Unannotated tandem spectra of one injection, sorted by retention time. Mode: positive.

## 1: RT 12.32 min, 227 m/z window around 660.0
55.0546 : 11
82.0726 : 3
83.0931 : 14
100.0792 : 6
100.1155 : 100
101.1178 : 6
110.0602 : 4
111.0442 : 13
112.0758 : 3
126.0915 : 3
127.0867 : 3
128.0707 : 12
128.9536 : 2
139.0867 : 7
140.0707 : 6
182.1541 : 49
183.1575 : 6
209.1650 : 21
210.1490 : 33
211.1526 : 4
226.1916 : 6
227.1756 : 3

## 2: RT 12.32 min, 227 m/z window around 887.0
73.0285 : 10
80.9554 : 21
87.0502 : 13
89.0659 : 34
96.9253 : 39
98.9224 : 14
100.1157 : 21
103.0155 : 11
112.8959 : 67
114.8932 : 27
128.9537 : 100
133.0861 : 12
139.9150 : 12
144.9277 : 33
147.0031 : 22
162.9771 : 15
164.9209 : 25
180.8947 : 9
209.1652 : 30
210.1492 : 47
679.5125 : 16
701.4952 : 11

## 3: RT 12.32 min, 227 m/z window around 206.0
53.0390 : 3
55.0546 : 9
57.0702 : 3
59.0494 : 3
59.0607 : 3
62.9633 : 4
65.0388 : 5
67.0544 : 3
77.0410 : 2
79.0591 : 3
80.9810 : 2
81.0774 : 3
83.0931 : 4
91.0595 : 10
95.0535 : 5
98.9876 : 100
100.1156 : 51
101.1179 : 3
105.0712 : 3
115.0544 : 4
128.0621 : 3
198.1491 : 3

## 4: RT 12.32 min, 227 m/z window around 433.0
55.0546 : 16
83.0931 : 5
98.9876 : 100
100.1155 : 16
111.0441 : 2
174.9923 : 6
176.9893 : 2
182.1541 : 3
210.1490 : 4

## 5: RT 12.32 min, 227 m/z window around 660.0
55.0546 : 11
82.0726 : 2
83.0931 : 14
100.0792 : 6
100.1155 : 100
101.1178 : 7
110.0602 : 4
111.0441 : 11
112.0757 : 3
126.0914 : 3
127.0867 : 3
128.0707 : 12
128.9535 : 2
139.0867 : 8
140.0707 : 6
182.1541 : 48
183.1575 : 6
209.1650 : 20
210.1490 : 32
211.1524 : 4
226.1915 : 6
227.1756 : 3

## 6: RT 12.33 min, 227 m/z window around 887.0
73.0285 : 10
80.9553 : 22
87.0502 : 14
89.0659 : 37
96.9253 : 40
98.9224 : 13
100.1156 : 23
103.0155 : 13
112.8959 : 73
114.8932 : 26
128.9537 : 100
133.0861 : 12
139.9149 : 13
144.9277 : 32
147.0031 : 23
162.9770 : 15
164.9208 : 28
180.8947 : 10
209.1652 : 33
210.1492 : 47
679.5129 : 12
701.4945 : 10

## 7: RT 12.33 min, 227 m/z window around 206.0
51.0233 : 3
53.0390 : 4
55.0546 : 14
57.0702 : 4
59.0495 : 5
59.0607 : 5
62.9633 : 5
65.0388 : 8
67.0544 : 4
77.0410 : 4
79.0591 : 5
81.0773 : 4
83.0931 : 6
91.0595 : 15
95.0535 : 9
95.0898 : 3
98.9876 : 100
100.1155 : 65
101.1178 : 4
105.0712 : 3
115.0543 : 6
128.0621 : 4

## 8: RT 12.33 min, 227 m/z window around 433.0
55.0546 : 20
82.0726 : 2
83.0931 : 6
91.0595 : 2
98.9876 : 100
100.0792 : 2
100.1155 : 18
111.0442 : 3
174.9923 : 6
176.9893 : 2
182.1541 : 4
210.1490 : 6
227.1754 : 3

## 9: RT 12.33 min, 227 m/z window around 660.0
55.0546 : 11
82.0726 : 2
83.0931 : 14
100.0792 : 6
100.1155 : 100
101.1178 : 7
110.0602 : 4
111.0441 : 12
112.0758 : 3
126.0915 : 2
127.0867 : 3
128.0707 : 12
128.9535 : 3
139.0867 : 7
140.0707 : 6
182.1541 : 53
183.1575 : 6
209.1650 : 21
210.1490 : 33
211.1526 : 4
226.1915 : 6
227.1756 : 3

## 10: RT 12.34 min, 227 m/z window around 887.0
73.0286 : 11
80.9553 : 22
87.0502 : 15
89.0659 : 30
96.9253 : 39
98.9224 : 15
100.1156 : 24
103.0155 : 13
112.8959 : 67
114.8932 : 29
128.9537 : 100
133.0861 : 11
139.9149 : 13
144.9277 : 30
147.0031 : 22
162.9769 : 16
164.9208 : 27
180.8947 : 9
209.1651 : 30
210.1492 : 48
679.5120 : 14
701.4946 : 11

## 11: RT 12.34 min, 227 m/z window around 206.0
51.0233 : 6
53.0390 : 5
55.0546 : 17
57.0702 : 5
59.0495 : 6
59.0607 : 7
62.9633 : 5
65.0388 : 10
67.0544 : 5
79.0591 : 8
81.0773 : 5
83.0931 : 9
91.0595 : 23
95.0536 : 12
95.0899 : 4
98.9876 : 100
100.1156 : 84
101.1179 : 5
105.0712 : 5
107.0505 : 4
115.0544 : 7
128.0621 : 5

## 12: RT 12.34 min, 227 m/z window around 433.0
55.0546 : 25
82.0726 : 3
83.0567 : 3
83.0931 : 7
91.0595 : 4
98.9876 : 100
100.0792 : 3
100.1155 : 24
111.0442 : 4
174.9924 : 7
182.1541 : 5
210.1491 : 6
227.1755 : 3
343.3069 : 3

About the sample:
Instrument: Q Exactive HF-X
Sample: run type: blank; method: Q Exactive HF-X Orbitrap, ESI positive, DIA
Title: MCOH LC-Orbitrap HRMS ESI+ POC Dataset
Accession: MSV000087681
